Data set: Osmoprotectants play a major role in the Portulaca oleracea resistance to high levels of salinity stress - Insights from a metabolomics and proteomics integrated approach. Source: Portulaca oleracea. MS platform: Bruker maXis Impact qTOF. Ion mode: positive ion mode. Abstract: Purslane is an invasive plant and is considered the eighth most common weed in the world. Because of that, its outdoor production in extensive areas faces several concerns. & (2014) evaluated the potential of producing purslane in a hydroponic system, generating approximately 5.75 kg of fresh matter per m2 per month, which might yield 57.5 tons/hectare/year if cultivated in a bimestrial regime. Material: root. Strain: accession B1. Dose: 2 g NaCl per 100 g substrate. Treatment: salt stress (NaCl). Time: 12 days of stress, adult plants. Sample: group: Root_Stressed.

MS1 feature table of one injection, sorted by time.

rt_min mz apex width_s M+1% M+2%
0.85 820.8 2.2e3 2 - -
0.85 836.7 2.1e3 3 - -
0.85 510.8 2.0e3 2 - -
0.85 826.8 1.9e3 2 - -
0.85 894.7 1.7e3 2 - -
0.85 380.9 1.6e3 2 - -
0.85 852.8 1.6e3 1 - -
0.85 988.7 1.6e3 2 - -
0.85 532.8 1.5e3 2 - -
0.85 804.8 1.4e3 2 - -
0.85 972.7 1.4e3 1 - -
0.85 910.7 1.4e3 1 - -
0.85 986.7 2.7e3 2 - -
0.85 358.8 2.7e3 2 - -
0.85 496.8 2.6e3 2 - -
0.85 752.8 2.2e3 3 - -
0.85 714.7 2.1e3 2 - -
0.85 646.8 2.0e3 1 - -
0.85 192.9 2.0e3 4 - -
0.85 548.8 2.0e3 2 - -
0.85 784.7 1.8e3 1 - -
0.85 866.7 1.7e3 2 - -
0.85 428.8 1.7e3 2 - -
0.85 632.8 1.7e3 1 - -
0.85 702.9 1.7e3 2 - -
0.85 344.9 1.6e3 2 - -
0.85 668.8 1.5e3 2 - -
0.85 852.7 1.4e3 2 - -
0.85 792.8 1.3e3 2 - -
0.85 564.8 1.3e3 2 - -
0.86 292.8 2.8e3 3 - -
0.86 876.7 1.6e3 2 - -
0.86 200.0 2.6e3 2 - -
0.86 352.0 2.2e3 2 - -
0.87 156.0 2.3e3 6 - -
0.87 235.1 1.9e3 1 - -
0.89 286.1 2.5e3 2 - -
0.90 179.0 2.3e3 2 - -
0.90 365.1 2.1e3 1 - -
0.91 163.1 1.4e3 2 - -
0.92 279.1 2.2e3 2 - -
0.93 90.1 2.5e3 2 - -
0.93 489.1 2.6e3 2 - -
0.93 280.1 1.9e3 2 - -
0.94 511.1 2.2e3 2 - -
0.94 977.2 2.2e3 2 - -
0.95 831.1 2.4e3 2 - -
0.95 879.2 2.3e3 2 - -
0.95 117.0 2.3e3 3 - -
0.95 315.1 2.1e3 2 - -
0.95 119.1 1.2e3 3 - -
0.95 197.0 1.7e3 2 - -
0.96 120.1 1.7e3 3 - -
0.98 261.0 1.2e3 2 - -
0.99 87.0 2.0e3 2 - -
1.01 149.0 2.0e3 6 - -
1.01 328.1 1.8e3 2 - -
1.01 203.0 1.7e3 3 - -
1.01 292.0 1.5e3 3 - -
1.02 338.0 2.6e3 3 - -
1.02 193.0 1.7e3 2 - -
1.02 163.1 2.8e3 5 - -
1.02 81.0 1.5e3 2 - -
1.03 166.1 1.5e3 3 - -
1.03 198.1 1.5e3 3 - -
1.04 217.1 1.6e3 2 - -
1.05 203.1 2.2e3 3 - -
1.07 176.1 2.4e3 3 - -
1.07 222.0 1.5e3 5 - -
1.08 181.0 1.6e3 2 - -
1.08 129.1 2.7e3 2 - -
1.09 328.1 1.7e3 2 - -
1.10 135.0 2.5e3 3 - -
1.10 440.2 1.3e3 1 - -
1.10 262.0 1.7e3 5 - -
1.12 191.1 2.0e3 2 - -
1.13 204.1 1.5e3 3 - -
1.14 337.2 1.7e3 2 - -
1.15 262.0 1.4e3 2 - -
1.16 291.1 2.4e3 1 - -
1.17 286.1 2.3e3 1 - -
1.17 119.1 1.6e3 6 - -
1.17 255.1 2.6e3 2 - -
1.17 405.0 1.2e3 1 - -
1.18 162.1 2.1e3 4 - -
1.19 441.1 2.5e3 14 - -
1.19 576.1 2.2e3 13 - -
1.19 505.2 2.2e3 3 - -
1.19 704.3 1.8e3 3 - -
1.19 198.1 2.8e3 14 - -
1.19 707.2 2.4e3 13 - -
1.19 271.1 2.4e3 3 - -
1.19 783.2 2.3e3 14 - -
1.19 179.1 2.0e3 2 - -
1.19 362.1 1.7e3 4 - -
1.19 279.0 1.6e3 1 - -
1.19 253.1 1.2e3 2 - -
1.20 523.2 2.7e3 3 - -
1.20 137.6 2.2e3 2 - -
1.20 522.2 1.8e3 2 - -
